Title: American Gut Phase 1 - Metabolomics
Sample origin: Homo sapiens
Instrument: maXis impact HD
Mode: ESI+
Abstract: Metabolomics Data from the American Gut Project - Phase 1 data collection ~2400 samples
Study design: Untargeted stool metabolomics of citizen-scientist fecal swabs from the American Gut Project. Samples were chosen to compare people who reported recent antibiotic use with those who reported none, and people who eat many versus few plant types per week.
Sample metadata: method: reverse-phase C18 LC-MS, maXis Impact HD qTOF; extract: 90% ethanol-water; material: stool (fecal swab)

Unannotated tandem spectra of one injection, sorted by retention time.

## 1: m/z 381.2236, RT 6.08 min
(95.0469, 5)|(141.0581, 4)|(159.0125, 4)|(191.0903, 5)|(216.1238, 4)|
(289.2584, 4)|(317.1778, 4)|(321.2046, 17)|(341.2091, 19)|(349.3238, 4)|
(359.2263, 9)|(360.2341, 4)|(379.2130, 6)|(381.2232, 100)

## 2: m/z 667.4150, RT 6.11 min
(89.0588, 100)|(102.0674, 18)|(133.0843, 80)|(165.0911, 19)|(177.1111, 42)|
(221.1384, 40)|(254.1438, 24)|(265.1624, 21)|(311.2005, 18)|(451.2314, 26)|
(661.7383, 19)|(665.4249, 33)|(665.7542, 31)|(667.4105, 77)

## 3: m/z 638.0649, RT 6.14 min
(87.0430, 20)|(89.0587, 76)|(124.0804, 19)|(133.0849, 100)|(155.0988, 18)|
(177.1109, 60)|(199.1258, 24)|(221.1367, 39)|(232.1291, 20)|(291.2316, 31)|
(632.3840, 18)|(636.0732, 34)|(636.4096, 31)|(638.0573, 80)

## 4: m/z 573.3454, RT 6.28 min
(85.1000, 5)|(89.0584, 14)|(121.0636, 7)|(133.0851, 18)|(155.0997, 4)|
(177.1114, 15)|(243.1516, 5)|(247.2064, 5)|(291.2330, 4)|(562.3570, 6)|
(562.8569, 4)|(570.8672, 14)|(571.3665, 14)|(573.3445, 100)

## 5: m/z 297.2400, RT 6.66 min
(84.0870, 7)|(95.0443, 4)|(95.0858, 10)|(117.0743, 8)|(123.1171, 4)|
(233.2175, 4)|(236.1261, 8)|(237.2163, 7)|(239.2002, 5)|(254.2548, 5)|
(254.2881, 5)|(282.2837, 5)|(295.1648, 5)|(297.2404, 100)

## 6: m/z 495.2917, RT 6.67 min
(83.0861, 2)|(95.0864, 3)|(109.1020, 2)|(251.0501, 3)|(315.2340, 3)|
(317.2521, 2)|(329.2488, 2)|(364.7482, 2)|(375.2534, 10)|(435.2705, 13)|
(436.2741, 7)|(451.6639, 2)|(493.3152, 12)|(495.2925, 100)

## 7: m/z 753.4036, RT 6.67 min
(133.0864, 7)|(161.1286, 6)|(177.1124, 9)|(513.3217, 12)|(573.3546, 8)|
(631.3840, 6)|(633.3630, 25)|(634.3704, 7)|(691.4013, 8)|(693.3774, 23)|
(694.3900, 15)|(751.4259, 33)|(751.5182, 54)|(753.4022, 100)

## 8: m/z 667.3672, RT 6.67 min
(203.1799, 7)|(427.2886, 6)|(485.3201, 6)|(487.3048, 8)|(547.3204, 15)|
(548.3305, 8)|(605.3585, 14)|(607.3485, 20)|(663.4628, 7)|(664.3693, 6)|
(664.4676, 11)|(665.3840, 25)|(665.4542, 6)|(667.3693, 100)

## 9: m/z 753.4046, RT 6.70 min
(89.0605, 7)|(133.0854, 5)|(157.1224, 7)|(158.1225, 6)|(453.2957, 12)|
(513.3206, 8)|(573.3428, 16)|(633.3602, 17)|(691.4037, 9)|(693.3876, 28)|
(694.4033, 5)|(751.4191, 36)|(751.5284, 21)|(753.4050, 100)

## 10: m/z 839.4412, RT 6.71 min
(89.0574, 6)|(133.0833, 8)|(291.2318, 6)|(539.3290, 9)|(599.3655, 8)|
(659.3815, 11)|(717.4182, 6)|(719.3976, 10)|(779.4186, 23)|(780.4207, 11)|
(835.4401, 8)|(836.4490, 6)|(837.4649, 51)|(839.4429, 100)

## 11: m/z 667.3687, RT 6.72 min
(85.1020, 5)|(89.0639, 7)|(221.1395, 6)|(427.2764, 6)|(487.3082, 8)|
(545.3422, 5)|(547.3282, 17)|(605.3683, 8)|(607.3383, 35)|(608.3415, 10)|
(664.5384, 7)|(665.3914, 27)|(665.4545, 6)|(667.3661, 100)

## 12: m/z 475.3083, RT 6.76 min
(85.1002, 5)|(89.0585, 16)|(133.0848, 17)|(166.0904, 9)|(177.1118, 16)|
(188.1024, 5)|(221.1403, 5)|(251.0453, 5)|(373.2126, 9)|(373.7116, 4)|
(419.2303, 4)|(464.3130, 6)|(464.8192, 9)|(475.3082, 100)

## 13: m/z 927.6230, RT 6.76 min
(133.0845, 3)|(134.0910, 2)|(177.1129, 3)|(625.3740, 4)|(805.4304, 3)|
(806.4241, 2)|(865.4549, 3)|(866.4624, 2)|(923.4974, 4)|(923.6717, 10)|
(924.5196, 4)|(924.6695, 5)|(925.4753, 27)|(927.6246, 100)

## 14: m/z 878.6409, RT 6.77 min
(89.0590, 22)|(131.0659, 3)|(133.0864, 23)|(177.1113, 7)|(178.1157, 4)|
(183.2136, 4)|(211.1494, 5)|(261.2230, 3)|(453.7905, 3)|(722.1285, 3)|
(861.6303, 10)|(862.6115, 3)|(876.5201, 4)|(878.6435, 100)

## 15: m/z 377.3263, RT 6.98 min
(89.0585, 87)|(90.0614, 8)|(107.0647, 11)|(133.0859, 47)|(134.0924, 17)|
(165.0723, 7)|(177.1119, 23)|(183.2078, 6)|(195.1221, 93)|(196.1224, 14)|
(271.2586, 7)|(272.2651, 8)|(333.2953, 12)|(377.3272, 100)

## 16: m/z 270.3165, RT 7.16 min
(85.0995, 16)|(85.9502, 6)|(109.1020, 9)|(233.2323, 5)|(270.3187, 100)

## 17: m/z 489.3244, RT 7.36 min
(89.0576, 27)|(124.0847, 5)|(133.0864, 20)|(144.0741, 7)|(166.0903, 7)|
(177.1105, 15)|(188.1058, 10)|(199.1241, 8)|(243.1529, 5)|(283.2639, 9)|
(284.2636, 5)|(478.3352, 10)|(478.8499, 5)|(489.3224, 100)

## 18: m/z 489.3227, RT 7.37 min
(89.0584, 13)|(133.0852, 15)|(144.0770, 4)|(166.0890, 5)|(177.1118, 10)|
(188.1005, 8)|(232.1311, 4)|(254.1409, 4)|(283.2644, 4)|(293.2198, 4)|
(373.2137, 8)|(478.3277, 8)|(487.3595, 4)|(489.3220, 100)

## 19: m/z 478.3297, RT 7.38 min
(89.0576, 100)|(107.0688, 32)|(133.0849, 75)|(144.0741, 57)|(177.1113, 36)|
(188.1036, 31)|(283.2643, 77)|(420.2360, 31)|(437.2420, 23)|(443.3499, 56)|
(444.3627, 26)|(461.3590, 35)|(463.3581, 36)|(470.8258, 24)

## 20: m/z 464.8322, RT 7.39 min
(87.0446, 34)|(89.0594, 53)|(133.0863, 100)|(166.0855, 36)|(177.1129, 62)|
(188.1069, 35)|(216.0571, 27)|(283.2766, 34)|(284.2624, 28)|(309.1897, 47)|
(351.1991, 35)|(437.2778, 28)|(456.3230, 49)|(456.8321, 40)

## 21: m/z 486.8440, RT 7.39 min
(89.0584, 57)|(127.1489, 36)|(133.0850, 100)|(157.1278, 43)|(188.0877, 38)|
(188.1067, 66)|(210.1186, 44)|(232.1313, 57)|(315.2394, 38)|(362.2203, 71)|
(373.2158, 76)|(469.3500, 47)|(478.3356, 82)|(478.8357, 60)

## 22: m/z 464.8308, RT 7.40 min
(81.0667, 94)|(85.0974, 43)|(89.0564, 73)|(117.0918, 51)|(131.0673, 43)|
(133.0854, 75)|(181.1404, 42)|(199.1230, 41)|(225.0492, 41)|(232.1280, 97)|
(265.1631, 53)|(351.2054, 89)|(444.3824, 47)|(456.3212, 100)

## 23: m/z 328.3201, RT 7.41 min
(81.0644, 5)|(112.1218, 4)|(133.0846, 9)|(191.1732, 6)|(192.1910, 7)|
(214.1737, 6)|(280.2593, 5)|(282.2821, 6)|(286.2980, 8)|(288.2223, 7)|
(310.3100, 18)|(311.3000, 10)|(326.3034, 5)|(328.3220, 100)

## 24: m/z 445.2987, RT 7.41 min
(89.0577, 17)|(133.0873, 15)|(134.0881, 4)|(144.0745, 5)|(155.0980, 7)|
(169.1096, 4)|(177.0758, 5)|(227.8609, 4)|(243.1479, 7)|(329.6824, 4)|
(393.3524, 6)|(427.3581, 6)|(443.3427, 8)|(445.2966, 100)

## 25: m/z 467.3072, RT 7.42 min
(105.0705, 8)|(113.1332, 8)|(144.0809, 9)|(160.0941, 10)|(175.1122, 9)|
(177.1090, 8)|(188.0652, 11)|(188.1016, 12)|(206.1243, 9)|(210.1154, 9)|
(254.1437, 14)|(288.1575, 12)|(465.3209, 10)|(467.3084, 100)

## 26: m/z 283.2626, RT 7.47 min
(85.0329, 8)|(95.0842, 5)|(145.1006, 5)|(161.1001, 6)|(171.1351, 8)|
(175.1470, 6)|(203.1101, 9)|(214.2146, 4)|(229.1480, 7)|(240.2668, 7)|
(243.2870, 4)|(247.2066, 5)|(260.8919, 8)|(283.2639, 100)

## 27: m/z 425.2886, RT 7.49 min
(84.0788, 3)|(118.9411, 2)|(144.0699, 3)|(153.1171, 3)|(175.1385, 2)|
(197.0598, 3)|(341.7988, 2)|(363.3345, 2)|(372.1401, 2)|(399.2792, 2)|
(407.3739, 3)|(410.3047, 2)|(423.2607, 2)|(425.2862, 100)

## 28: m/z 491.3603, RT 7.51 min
(89.0589, 12)|(157.1239, 10)|(177.1080, 7)|(216.1461, 7)|(237.2125, 7)|
(283.0458, 8)|(283.2628, 100)|(284.2631, 23)|(285.2700, 10)|(298.2684, 6)|
(379.2488, 7)|(463.2006, 8)|(488.3539, 12)|(489.4459, 6)

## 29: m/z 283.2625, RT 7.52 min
(81.0691, 4)|(88.9568, 4)|(96.0648, 3)|(133.0805, 4)|(158.0042, 3)|
(218.8663, 5)|(225.1185, 7)|(237.8748, 3)|(242.2422, 4)|(247.2312, 3)|
(259.8870, 3)|(260.8947, 4)|(283.2639, 100)

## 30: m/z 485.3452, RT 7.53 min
(133.0859, 3)|(141.1403, 1)|(177.1147, 2)|(254.1449, 1)|(264.2679, 8)|
(265.2480, 2)|(307.2862, 2)|(313.2686, 3)|(324.2815, 2)|(366.3044, 4)|
(384.3140, 3)|(426.3232, 14)|(427.3316, 9)|(485.3443, 100)

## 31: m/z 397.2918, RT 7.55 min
(80.0618, 10)|(121.1005, 5)|(173.1341, 6)|(198.1430, 6)|(211.1470, 5)|
(268.0243, 5)|(301.2533, 5)|(325.2455, 5)|(339.2906, 5)|(339.3376, 6)|
(381.2843, 5)|(381.3224, 9)|(395.3792, 7)|(397.2930, 100)

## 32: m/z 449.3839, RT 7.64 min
(85.0987, 29)|(89.0583, 70)|(98.9827, 42)|(133.0872, 67)|(177.1073, 24)|
(183.1773, 30)|(184.1747, 13)|(211.2370, 22)|(228.0983, 10)|(233.1801, 14)|
(239.1481, 72)|(267.1697, 14)|(299.2978, 12)|(449.3881, 100)

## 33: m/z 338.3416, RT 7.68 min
(83.0851, 15)|(87.0402, 6)|(97.1026, 13)|(107.0864, 7)|(114.0946, 7)|
(121.0997, 11)|(125.0955, 6)|(137.1294, 8)|(141.1627, 6)|(156.1402, 6)|
(238.2382, 7)|(251.2346, 7)|(281.1104, 7)|(338.3433, 100)

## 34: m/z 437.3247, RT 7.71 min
(98.9843, 76)|(116.9935, 5)|(121.0991, 2)|(123.0807, 2)|(177.1071, 2)|
(213.1283, 2)|(233.1571, 4)|(267.1701, 4)|(374.3098, 2)|(377.3458, 2)|
(397.2763, 2)|(423.3329, 2)|(435.2971, 5)|(437.3247, 100)

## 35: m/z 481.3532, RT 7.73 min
(97.0984, 13)|(98.9868, 8)|(118.9924, 7)|(127.1103, 9)|(203.1246, 5)|
(217.1925, 5)|(367.2796, 7)|(438.9305, 5)|(442.3447, 8)|(465.2792, 6)|
(465.3684, 6)|(465.5069, 7)|(479.5287, 8)|(481.3492, 100)

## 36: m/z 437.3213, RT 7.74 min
(85.0996, 3)|(98.9828, 100)|(100.9849, 2)|(113.1361, 3)|(116.9932, 14)|
(118.0859, 2)|(131.0706, 3)|(151.0950, 2)|(163.1431, 5)|(267.1606, 3)|
(343.2660, 2)|(369.1781, 2)|(435.3131, 7)|(437.3253, 59)

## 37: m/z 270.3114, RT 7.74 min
(95.0811, 63)|(155.1432, 100)|(221.9432, 90)

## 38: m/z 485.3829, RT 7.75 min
(93.0707, 9)|(102.0487, 7)|(175.0740, 9)|(177.1079, 13)|(191.1569, 9)|
(191.1894, 11)|(247.2102, 9)|(297.2839, 9)|(388.2068, 9)|(391.3644, 9)|
(482.3637, 9)|(483.3295, 47)|(483.3656, 28)|(485.3787, 100)

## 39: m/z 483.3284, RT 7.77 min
(87.0644, 14)|(88.0464, 13)|(111.0800, 10)|(132.9565, 9)|(148.1209, 13)|
(188.1016, 14)|(207.1174, 9)|(303.2144, 10)|(316.9634, 9)|(379.0451, 10)|
(407.3180, 9)|(481.3472, 84)|(481.4393, 9)|(483.3266, 100)

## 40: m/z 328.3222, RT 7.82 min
(123.1163, 8)|(125.0929, 7)|(135.1199, 5)|(149.1239, 6)|(165.1145, 9)|
(196.8615, 7)|(205.8762, 6)|(252.2711, 5)|(275.2756, 11)|(307.2503, 7)|
(310.3142, 17)|(326.2046, 7)|(326.3820, 7)|(328.3217, 100)

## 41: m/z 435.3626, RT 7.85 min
(87.0433, 6)|(98.9834, 100)|(116.9951, 18)|(131.0827, 4)|(175.1060, 3)|
(177.1647, 4)|(233.1422, 3)|(267.1684, 5)|(269.1660, 3)|(392.7632, 3)|
(419.2144, 3)|(420.3020, 3)|(433.3033, 11)|(435.3613, 3)

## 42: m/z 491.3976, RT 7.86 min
(87.0434, 8)|(99.0769, 10)|(133.0838, 15)|(235.0655, 8)|(238.2327, 8)|
(279.1912, 8)|(297.2778, 100)|(298.2852, 17)|(311.3062, 9)|(377.1848, 8)|
(386.2910, 8)|(488.3643, 10)|(488.7443, 12)|(489.3330, 8)

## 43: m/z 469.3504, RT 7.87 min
(98.1095, 2)|(107.0677, 3)|(120.9705, 3)|(177.1532, 2)|(193.1982, 3)|
(289.2850, 2)|(311.3003, 3)|(466.3122, 4)|(466.3733, 4)|(466.5363, 3)|
(467.2910, 4)|(467.5086, 5)|(467.5375, 4)|(469.3503, 100)

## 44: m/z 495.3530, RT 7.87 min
(85.1012, 11)|(89.0180, 7)|(89.0585, 6)|(100.1178, 5)|(108.0872, 6)|
(133.0833, 37)|(177.1140, 16)|(272.6952, 6)|(297.2766, 7)|(311.2935, 100)|
(312.1587, 6)|(312.2993, 15)|(313.3006, 11)|(493.3433, 8)

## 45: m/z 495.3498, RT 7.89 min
(87.0409, 6)|(89.0581, 33)|(95.0831, 4)|(98.9856, 5)|(102.0663, 6)|
(133.0852, 19)|(162.1165, 6)|(177.1110, 11)|(199.1164, 6)|(221.1389, 5)|
(311.2944, 100)|(312.2999, 20)|(475.3770, 5)|(493.5425, 5)

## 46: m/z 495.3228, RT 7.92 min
(98.9819, 17)|(165.1614, 6)|(167.1418, 6)|(215.1596, 6)|(221.1351, 7)|
(261.1225, 8)|(267.2681, 9)|(284.8129, 8)|(311.2908, 31)|(312.2974, 8)|
(349.2294, 7)|(433.3398, 7)|(487.4134, 7)|(495.3227, 100)

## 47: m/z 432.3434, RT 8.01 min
(97.0986, 2)|(98.9826, 13)|(120.0780, 6)|(166.0484, 3)|(166.0850, 13)|
(311.2945, 100)|(312.2967, 22)|(313.2908, 4)

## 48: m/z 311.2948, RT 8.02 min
(81.0680, 2)|(85.0972, 2)|(87.0790, 2)|(88.0747, 5)|(161.1207, 1)|
(176.8795, 2)|(232.2220, 2)|(242.2822, 2)|(270.2822, 4)|(307.7720, 2)|
(309.2034, 1)|(311.2955, 100)

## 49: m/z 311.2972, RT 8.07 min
(83.0852, 2)|(95.0822, 2)|(97.0990, 2)|(125.1320, 2)|(168.1760, 2)|
(202.8721, 2)|(239.2317, 2)|(269.2844, 2)|(274.8765, 2)|(309.2747, 4)|
(311.2939, 100)

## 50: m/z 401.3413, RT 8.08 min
(82.0728, 8)|(95.0886, 8)|(121.1014, 14)|(135.1155, 10)|(157.1007, 15)|
(163.1116, 11)|(171.1171, 12)|(175.1165, 11)|(199.1531, 8)|(383.3410, 17)|
(384.3370, 10)|(396.7096, 9)|(399.3026, 11)|(401.3451, 100)

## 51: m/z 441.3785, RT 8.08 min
(123.1139, 52)|(130.0909, 42)|(133.0826, 42)|(161.1306, 42)|(175.1337, 50)|
(189.1325, 63)|(189.1605, 82)|(275.1897, 62)|(286.1840, 45)|(287.2390, 42)|
(311.2907, 100)|(355.3001, 42)|(401.2781, 48)|(438.5040, 87)

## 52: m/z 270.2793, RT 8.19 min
(81.0730, 2)|(83.0810, 2)|(84.0792, 3)|(85.1012, 3)|(95.0835, 2)|
(97.1014, 2)|(107.0822, 1)|(112.0957, 2)|(122.0775, 2)|(125.1303, 2)|
(182.1900, 3)|(252.2781, 2)|(253.2837, 2)|(270.2800, 100)

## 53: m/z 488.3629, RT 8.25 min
(89.0582, 69)|(117.0882, 12)|(133.0843, 100)|(134.0903, 11)|(135.0962, 12)|
(155.1022, 16)|(177.1110, 72)|(186.1176, 13)|(199.1231, 27)|(221.1367, 33)|
(265.1760, 17)|(341.3642, 12)|(459.2720, 20)|(485.3844, 11)

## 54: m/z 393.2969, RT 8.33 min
(109.0988, 30)|(113.1297, 15)|(149.0225, 92)|(150.0006, 9)|(150.0252, 6)|
(167.0340, 33)|(309.2198, 4)|(373.3372, 9)|(375.3215, 8)|(391.1512, 6)|
(391.2597, 5)|(391.3069, 6)|(391.3646, 7)|(393.2986, 100)

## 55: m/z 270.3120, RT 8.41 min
(85.1011, 11)|(112.1184, 8)|(156.0086, 5)|(227.2458, 6)|(255.0231, 4)|
(270.3160, 100)

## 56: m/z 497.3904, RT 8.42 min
(98.9844, 99)|(111.1193, 18)|(124.0809, 15)|(152.1571, 24)|(188.0422, 14)|
(284.2260, 14)|(318.3237, 16)|(331.0308, 14)|(339.3236, 16)|(377.2248, 19)|
(457.3344, 19)|(458.3277, 18)|(494.5648, 100)|(495.5695, 47)

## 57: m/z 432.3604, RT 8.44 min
(98.9835, 100)|(116.9966, 4)|(119.0851, 3)|(162.1475, 3)|(164.9924, 3)|
(176.1539, 3)|(226.1681, 3)|(255.2170, 4)|(267.1805, 4)|(284.2147, 3)|
(325.3071, 4)|(379.3501, 4)|(403.3053, 3)|(430.3826, 8)

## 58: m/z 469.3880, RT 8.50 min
(89.0649, 5)|(123.1174, 3)|(137.1341, 5)|(161.0763, 3)|(163.0148, 4)|
(327.2814, 3)|(367.7251, 3)|(419.3878, 3)|(433.4050, 3)|(450.4488, 3)|
(464.6710, 3)|(466.5267, 18)|(467.2996, 7)|(469.3865, 100)

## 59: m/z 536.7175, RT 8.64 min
(81.0293, 54)|(87.0426, 18)|(99.0806, 26)|(117.0912, 75)|(175.1334, 55)|
(186.1246, 56)|(215.1455, 50)|(233.1742, 52)|(244.1639, 20)|(282.2836, 40)|
(291.2160, 21)|(339.3223, 100)|(340.3264, 46)|(355.0794, 16)

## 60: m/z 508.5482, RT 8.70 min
(117.0887, 5)|(256.2636, 7)|(282.2776, 4)|(284.1841, 3)|(284.2907, 3)|
(285.3012, 3)|(311.2975, 5)|(329.2210, 3)|(339.3335, 3)|(340.3329, 3)|
(358.8441, 2)|(370.3499, 2)|(489.4326, 2)|(508.5469, 100)

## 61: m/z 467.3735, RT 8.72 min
(85.1014, 6)|(89.0593, 6)|(98.9837, 15)|(108.0125, 6)|(171.1139, 7)|
(177.1290, 6)|(215.1800, 7)|(233.1632, 6)|(267.1623, 8)|(329.1897, 6)|
(345.3564, 7)|(395.2586, 6)|(465.4101, 7)|(467.3681, 100)

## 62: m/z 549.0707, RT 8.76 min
(81.0670, 10)|(87.0449, 17)|(99.0803, 16)|(117.0899, 100)|(123.1479, 12)|
(146.1129, 19)|(175.1313, 64)|(177.1080, 15)|(178.1254, 9)|(204.1550, 10)|
(233.1762, 25)|(301.0482, 9)|(311.2810, 11)|(378.2039, 9)

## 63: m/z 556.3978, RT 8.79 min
(81.0297, 58)|(99.0791, 21)|(108.0881, 21)|(117.0904, 100)|(124.0873, 78)|
(175.1314, 79)|(186.1237, 45)|(204.1529, 26)|(233.1722, 85)|(244.1655, 22)|
(536.4733, 21)|(545.3685, 26)|(554.4338, 24)|(554.4854, 21)

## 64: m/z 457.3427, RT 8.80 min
(173.1399, 6)|(193.1008, 5)|(213.1645, 5)|(259.1409, 6)|(285.2598, 9)|
(289.1593, 6)|(375.3393, 5)|(413.2760, 6)|(440.3441, 5)|(443.3486, 4)|
(449.8012, 5)|(454.3452, 7)|(455.2735, 6)|(457.3441, 100)

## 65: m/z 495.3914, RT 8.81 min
(98.9828, 100)|(116.9937, 26)|(163.1522, 2)|(187.0365, 3)|(267.1709, 22)|
(268.1772, 2)|(391.1932, 2)|(403.2295, 2)|(435.3605, 33)|(436.3524, 6)|
(454.3408, 3)|(457.3316, 3)|(475.4522, 4)|(493.3873, 3)

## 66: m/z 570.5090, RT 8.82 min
(87.0436, 14)|(95.0876, 9)|(117.0912, 20)|(175.1323, 8)|(262.2553, 10)|
(263.2496, 8)|(280.2642, 10)|(298.2687, 10)|(371.1532, 7)|(534.4836, 8)|
(552.5002, 61)|(553.5031, 16)|(568.5595, 9)|(570.5121, 100)

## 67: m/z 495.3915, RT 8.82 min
(85.1012, 5)|(98.9829, 100)|(99.0810, 2)|(116.9943, 6)|(135.1119, 2)|
(203.1233, 2)|(267.1701, 8)|(268.1805, 5)|(297.2744, 3)|(309.1937, 3)|
(435.3600, 11)|(436.3626, 9)|(457.3440, 8)|(493.5378, 8)

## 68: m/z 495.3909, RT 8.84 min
(93.0660, 3)|(98.9837, 100)|(116.9945, 5)|(169.1974, 3)|(201.1115, 3)|
(257.2012, 3)|(266.1720, 3)|(267.1711, 14)|(268.1914, 5)|(435.3629, 30)|
(436.3582, 6)|(457.3460, 10)|(492.4159, 3)|(493.2106, 3)

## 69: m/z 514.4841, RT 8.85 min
(98.9837, 39)|(224.2390, 28)|(242.2480, 19)|(260.2609, 7)|(267.1714, 13)|
(272.2572, 7)|(435.3602, 13)|(478.4626, 10)|(479.4703, 7)|(496.4164, 7)|
(496.4742, 100)|(497.4761, 19)|(512.4956, 7)|(514.4846, 98)

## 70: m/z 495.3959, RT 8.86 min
(98.9826, 100)|(116.9938, 5)|(212.2395, 3)|(267.1703, 11)|(268.1740, 5)|
(273.1005, 3)|(283.1787, 3)|(289.1585, 3)|(401.4039, 2)|(435.3617, 14)|
(436.3640, 4)|(457.3434, 5)|(458.3448, 3)|(493.5405, 3)

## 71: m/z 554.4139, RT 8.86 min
(81.0304, 20)|(87.0431, 15)|(99.0432, 12)|(108.0883, 16)|(115.0744, 17)|
(117.0898, 100)|(124.0870, 17)|(157.1229, 12)|(175.1327, 87)|(186.1256, 36)|
(233.1721, 42)|(244.1665, 21)|(273.1849, 22)|(291.2178, 16)

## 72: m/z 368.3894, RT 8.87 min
(93.0703, 3)|(142.0363, 5)|(144.1357, 4)|(166.1615, 4)|(183.1834, 7)|
(200.2006, 8)|(254.2793, 4)|(256.2646, 4)|(267.9904, 4)|(320.8211, 4)|
(331.1180, 4)|(350.3271, 5)|(355.0647, 5)|(368.3909, 100)

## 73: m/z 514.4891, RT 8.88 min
(80.9718, 12)|(84.0438, 17)|(98.9823, 98)|(176.9630, 22)|(185.1574, 16)|
(241.7485, 11)|(258.2731, 10)|(283.2629, 18)|(435.3560, 23)|(496.4713, 100)|
(497.4819, 30)|(512.3779, 10)|(512.5024, 27)|(514.4868, 63)

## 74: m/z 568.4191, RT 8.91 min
(87.0410, 16)|(117.0910, 90)|(146.1087, 20)|(175.1298, 32)|(204.1516, 21)|
(233.1718, 28)|(281.2961, 21)|(282.2782, 100)|(283.2816, 42)|(298.2706, 22)|
(310.3105, 76)|(552.4914, 31)|(565.5657, 76)|(566.5681, 61)

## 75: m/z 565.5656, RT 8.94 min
(117.0890, 59)|(137.1079, 8)|(175.1329, 33)|(233.1717, 12)|(255.2758, 7)|
(282.2787, 100)|(283.2878, 17)|(299.3077, 10)|(309.3255, 21)|(310.3117, 68)|
(311.3145, 25)|(327.3400, 21)|(562.3221, 11)|(565.5701, 93)

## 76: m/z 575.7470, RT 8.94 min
(81.0295, 57)|(95.0832, 18)|(117.0918, 100)|(175.1308, 58)|(186.1253, 27)|
(204.1582, 24)|(215.1440, 50)|(233.1786, 33)|(244.1655, 21)|(291.2181, 20)|
(334.2444, 29)|(352.2549, 61)|(563.3838, 21)|(573.3699, 29)

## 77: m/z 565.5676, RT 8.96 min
(117.0905, 40)|(137.1059, 10)|(146.1120, 12)|(175.1342, 30)|(233.1780, 23)|
(282.2798, 100)|(283.2798, 14)|(299.3111, 14)|(309.3249, 17)|(310.3077, 66)|
(311.3157, 18)|(327.3401, 21)|(328.3310, 9)|(565.5681, 69)

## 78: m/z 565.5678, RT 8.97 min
(101.0961, 6)|(117.0898, 19)|(146.1107, 12)|(175.1331, 22)|(233.1722, 18)|
(281.2939, 17)|(282.2796, 82)|(283.2810, 12)|(299.3115, 16)|(309.3288, 11)|
(310.3112, 80)|(311.3131, 18)|(327.3394, 19)|(565.5692, 100)

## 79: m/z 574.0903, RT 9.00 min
(99.0813, 13)|(115.0744, 11)|(117.0904, 100)|(146.1150, 13)|(166.1273, 16)|
(175.1321, 61)|(186.1221, 40)|(204.1575, 18)|(215.1462, 20)|(233.1699, 35)|
(273.1917, 13)|(291.2156, 20)|(292.2180, 13)|(571.4259, 19)

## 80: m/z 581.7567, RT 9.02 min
(81.0293, 44)|(89.0607, 20)|(117.0893, 100)|(175.1310, 41)|(177.1115, 21)|
(186.1227, 86)|(233.1732, 22)|(244.1665, 27)|(282.2779, 23)|(371.2371, 19)|
(563.4913, 29)|(579.2521, 27)|(579.5378, 52)|(579.9153, 20)

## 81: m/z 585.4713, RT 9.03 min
(81.0307, 13)|(117.0911, 25)|(175.1331, 6)|(177.1157, 5)|(186.1257, 10)|
(215.1431, 8)|(233.1739, 12)|(244.1663, 9)|(371.2381, 5)|(380.2504, 5)|
(582.4008, 15)|(582.9193, 7)|(583.4019, 11)|(585.4711, 100)

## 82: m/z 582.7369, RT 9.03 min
(81.0289, 71)|(115.0737, 27)|(117.0905, 100)|(118.0918, 24)|(175.1364, 82)|
(186.1349, 24)|(233.1709, 26)|(282.2787, 32)|(291.2104, 30)|(302.2125, 25)|
(487.3273, 30)|(579.5497, 31)|(580.4307, 42)|(580.5133, 63)

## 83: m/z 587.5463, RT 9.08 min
(81.0303, 6)|(87.0437, 8)|(117.0892, 17)|(175.1350, 12)|(218.1961, 4)|
(252.2674, 5)|(334.2446, 5)|(352.2383, 6)|(352.2638, 9)|(475.1959, 7)|
(476.1774, 5)|(531.2523, 6)|(558.0099, 4)|(587.5515, 100)

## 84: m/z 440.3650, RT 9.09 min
(98.9839, 54)|(100.9873, 50)|(121.1019, 15)|(151.1483, 12)|(159.1208, 14)|
(171.1139, 15)|(255.2088, 97)|(297.2554, 17)|(297.2882, 11)|(367.3360, 49)|
(407.3382, 13)|(425.3307, 16)|(438.5036, 71)|(440.3643, 100)

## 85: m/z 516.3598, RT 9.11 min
(84.0434, 29)|(98.9834, 100)|(99.0801, 9)|(115.0770, 12)|(116.9966, 12)|
(117.0863, 12)|(131.1003, 9)|(140.1042, 11)|(249.1930, 12)|(267.1669, 14)|
(274.2935, 10)|(435.3566, 34)|(463.4355, 11)|(516.3658, 95)

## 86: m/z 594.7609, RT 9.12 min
(87.0424, 17)|(117.0917, 100)|(133.0918, 15)|(175.1339, 38)|(186.1229, 48)|
(215.1421, 56)|(233.1733, 37)|(273.1851, 19)|(310.3150, 35)|(311.3008, 22)|
(313.2719, 37)|(337.2690, 26)|(389.2534, 17)|(576.5032, 29)

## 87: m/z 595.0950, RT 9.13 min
(81.0291, 18)|(87.0422, 24)|(101.0932, 18)|(117.0909, 100)|(118.0936, 18)|
(175.1334, 96)|(186.1232, 44)|(215.1481, 23)|(233.1753, 16)|(273.1905, 16)|
(310.3089, 34)|(313.2732, 32)|(327.3405, 16)|(337.2811, 19)

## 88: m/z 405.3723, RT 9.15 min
(98.9842, 19)|(111.0420, 13)|(124.0507, 12)|(125.0532, 7)|(133.0909, 6)|
(178.0021, 6)|(223.1186, 3)|(263.1499, 3)|(335.2775, 3)|(361.3184, 3)|
(372.7956, 4)|(379.3193, 7)|(387.2110, 5)|(405.3727, 100)

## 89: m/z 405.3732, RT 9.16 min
(98.9840, 11)|(111.0428, 2)|(116.9916, 2)|(124.0506, 5)|(164.0829, 2)|
(177.0883, 2)|(196.1298, 3)|(215.9531, 2)|(231.1359, 3)|(271.2080, 2)|
(334.2495, 3)|(371.2379, 3)|(403.3480, 5)|(405.3697, 100)

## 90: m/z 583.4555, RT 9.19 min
(117.0905, 19)|(133.0845, 2)|(146.1106, 5)|(175.1351, 3)|(204.1552, 3)|
(282.2790, 4)|(309.2238, 3)|(371.2247, 3)|(580.2444, 3)|(581.2483, 3)|
(581.4266, 7)|(581.5339, 2)|(581.9240, 3)|(583.4553, 100)

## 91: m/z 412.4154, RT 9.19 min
(125.1314, 6)|(133.0866, 6)|(151.1492, 6)|(159.1129, 6)|(178.1748, 10)|
(200.9936, 7)|(225.8812, 8)|(313.2182, 7)|(338.3537, 6)|(348.3725, 8)|
(394.4031, 8)|(395.3867, 13)|(410.3931, 12)|(412.4178, 100)
